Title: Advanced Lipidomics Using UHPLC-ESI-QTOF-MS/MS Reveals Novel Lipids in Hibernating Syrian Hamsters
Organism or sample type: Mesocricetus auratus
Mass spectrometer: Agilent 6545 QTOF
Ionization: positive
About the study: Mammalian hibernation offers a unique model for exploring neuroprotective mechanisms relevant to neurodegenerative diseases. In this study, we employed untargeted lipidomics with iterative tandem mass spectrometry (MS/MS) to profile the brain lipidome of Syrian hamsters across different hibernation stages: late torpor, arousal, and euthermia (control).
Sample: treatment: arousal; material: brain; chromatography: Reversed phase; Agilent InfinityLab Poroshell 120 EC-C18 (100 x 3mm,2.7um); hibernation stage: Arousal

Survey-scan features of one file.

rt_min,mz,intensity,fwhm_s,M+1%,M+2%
16.04,270.315,5.4e2,40,-,-
16.07,172.133,5.5e2,17,-,-
16.07,480.413,5.1e2,9,-,-
16.09,298.962,5.1e2,19,-,-
16.10,464.994,1.9e3,331,-,-
16.10,506.390,1.4e3,417,-,-
16.10,758.987,8.0e2,245,-,-
16.10,585.445,5.0e2,58,-,-
16.12,355.368,8.9e2,310,-,-
16.12,370.387,8.5e2,134,-,-
16.12,351.194,6.2e2,124,-,-
16.14,702.972,6.4e2,27,-,-
16.14,300.289,6.1e2,33,-,-
16.14,122.097,5.8e2,6,-,-
16.15,435.379,1.5e3,411,-,-
16.15,395.356,1.4e3,80,-,-
16.15,990.986,5.8e2,6,-,-
16.15,273.184,5.8e2,22,-,-
16.15,586.462,5.6e2,39,-,-
16.17,269.035,2.6e3,350,-,-
16.17,152.144,2.0e3,377,-,-
16.17,392.990,9.8e2,169,-,-
16.17,705.015,6.8e2,218,-,-
16.19,227.001,9.9e2,12,-,-
16.19,142.158,6.1e2,52,-,-
16.20,333.299,6.1e2,22,-,-
16.20,151.122,5.9e2,21,-,-
16.20,699.595,5.1e2,60,-,-
16.22,389.397,9.6e2,338,-,-
16.22,367.033,7.8e2,175,-,-
16.22,737.542,5.0e2,11,-,-
16.24,866.982,6.6e2,188,-,-
16.24,116.107,6.5e2,65,-,-
16.24,850.986,5.5e2,8,-,-
16.25,361.365,5.7e2,55,-,-
16.25,277.146,5.3e2,11,-,-
16.25,453.166,5.1e2,20,-,-
16.25,402.232,5.1e2,10,-,-
16.27,126.127,2.4e3,367,-,-
16.27,157.138,1.1e3,11,-,-
16.27,608.385,9.5e2,357,-,-
16.27,498.400,6.5e2,131,-,-
16.27,168.150,5.8e2,27,-,-
16.27,484.384,5.2e2,16,-,-
16.29,521.336,6.7e2,71,-,-
16.29,481.399,5.6e2,11,-,-
16.29,528.411,5.1e2,18,-,-
16.30,935.875,1.9e3,22,78,27
16.30,243.978,1.0e3,136,-,-
16.30,108.081,6.4e2,44,-,-
16.30,240.231,6.0e2,7,-,-
16.30,895.852,5.9e2,8,-,-
16.30,120.983,5.8e2,4,-,-
16.30,280.996,5.3e2,9,-,-
16.32,349.019,7.0e2,15,-,-
16.32,823.749,6.3e2,134,-,-
16.32,361.223,5.8e2,15,-,-
16.34,399.022,1.1e3,118,-,-
16.34,686.982,1.0e3,318,-,-
16.35,355.033,5.3e2,28,-,-
16.35,341.397,5.0e2,18,-,-
16.37,138.091,7.0e2,89,-,-
16.37,416.373,6.2e2,114,-,-
16.37,760.578,5.4e2,38,-,-
16.37,273.185,5.4e2,10,-,-
16.39,181.170,8.1e2,111,-,-
16.39,123.117,6.2e2,6,-,-
16.39,270.997,5.4e2,17,-,-
16.40,226.988,1.0e3,11,-,-
16.40,961.890,8.2e2,22,81,-
16.40,103.955,7.6e2,33,-,-
16.40,271.003,5.4e2,7,-,-
16.40,616.462,5.0e2,11,-,-
16.42,256.998,1.7e3,344,-,-
16.42,128.125,1.2e3,10,-,-
16.42,386.381,9.0e2,314,-,-
16.42,604.979,5.3e2,17,-,-
16.42,251.185,5.2e2,6,-,-
16.42,850.988,5.0e2,14,-,-
16.44,227.001,1.1e3,11,-,-
16.47,271.973,8.6e2,319,-,-
16.47,894.845,8.0e2,24,59,-
16.47,724.516,7.4e2,227,-,-
16.47,187.031,6.2e2,53,-,-
16.47,383.028,6.0e2,11,-,-
16.47,494.566,5.4e2,51,-,-
16.49,371.162,1.8e3,356,-,-
16.49,159.037,1.5e3,345,-,-
16.49,461.286,8.6e2,299,-,-
16.49,150.127,6.7e2,63,-,-
16.49,215.983,6.3e2,82,-,-
16.49,184.133,5.7e2,80,-,-
16.49,136.112,5.7e2,54,-,-
16.49,137.107,5.5e2,22,-,-
16.50,107.967,1.0e3,195,-,-
16.50,133.085,9.6e2,8,-,-
16.50,120.984,5.8e2,29,-,-
16.50,124.086,5.6e2,14,-,-
16.50,987.907,5.6e2,25,-,-
16.50,170.998,5.1e2,16,-,-
